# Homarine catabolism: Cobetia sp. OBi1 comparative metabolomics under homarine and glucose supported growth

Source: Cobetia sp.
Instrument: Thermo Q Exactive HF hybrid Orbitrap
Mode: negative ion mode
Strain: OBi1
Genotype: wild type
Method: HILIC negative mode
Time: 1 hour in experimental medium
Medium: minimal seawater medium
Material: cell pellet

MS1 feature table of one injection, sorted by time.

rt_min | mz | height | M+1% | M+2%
18.14 | 239.105 | 3.0e4 | - | -
18.16 | 232.084 | 3.5e4 | - | -
18.16 | 220.936 | 3.4e4 | - | -
18.18 | 74.993 | 2.5e5 | - | -
18.18 | 185.083 | 6.1e4 | - | -
18.18 | 225.089 | 5.7e4 | - | -
18.18 | 174.066 | 5.5e4 | - | -
18.18 | 212.018 | 5.0e4 | - | -
18.18 | 115.029 | 4.1e4 | - | -
18.18 | 300.904 | 3.6e4 | - | -
18.20 | 159.067 | 2.3e5 | - | -
18.20 | 90.009 | 2.3e5 | - | -
18.20 | 93.008 | 1.8e5 | - | -
18.20 | 89.013 | 1.0e5 | - | -
18.20 | 120.019 | 8.3e4 | - | -
18.20 | 191.057 | 5.5e4 | - | -
18.20 | 203.093 | 4.4e4 | - | -
18.20 | 149.035 | 3.6e4 | - | -
18.20 | 230.105 | 3.6e4 | - | -
18.20 | 137.054 | 3.3e4 | - | -
18.20 | 207.088 | 3.0e4 | - | -
18.21 | 85.003 | 3.8e4 | - | -
18.21 | 108.032 | 3.0e4 | - | -
18.21 | 93.028 | 3.0e4 | - | -
18.25 | 96.976 | 2.7e5 | - | -
18.32 | 61.009 | 4.2e4 | - | -
18.32 | 93.019 | 3.0e4 | - | -
18.33 | 98.966 | 1.4e5 | - | -
18.33 | 208.934 | 3.5e4 | - | -
18.35 | 122.035 | 2.5e5 | - | -
18.35 | 61.017 | 9.9e4 | - | -
18.37 | 85.040 | 2.9e4 | - | -
18.40 | 199.170 | 5.1e4 | - | -
18.42 | 141.066 | 2.6e5 | - | -
18.42 | 146.045 | 2.4e5 | - | -
18.42 | 123.901 | 2.1e5 | - | -
18.42 | 267.072 | 1.9e5 | - | -
18.42 | 136.891 | 1.9e5 | - | -
18.42 | 98.955 | 1.3e5 | - | -
18.42 | 216.909 | 6.4e4 | - | -
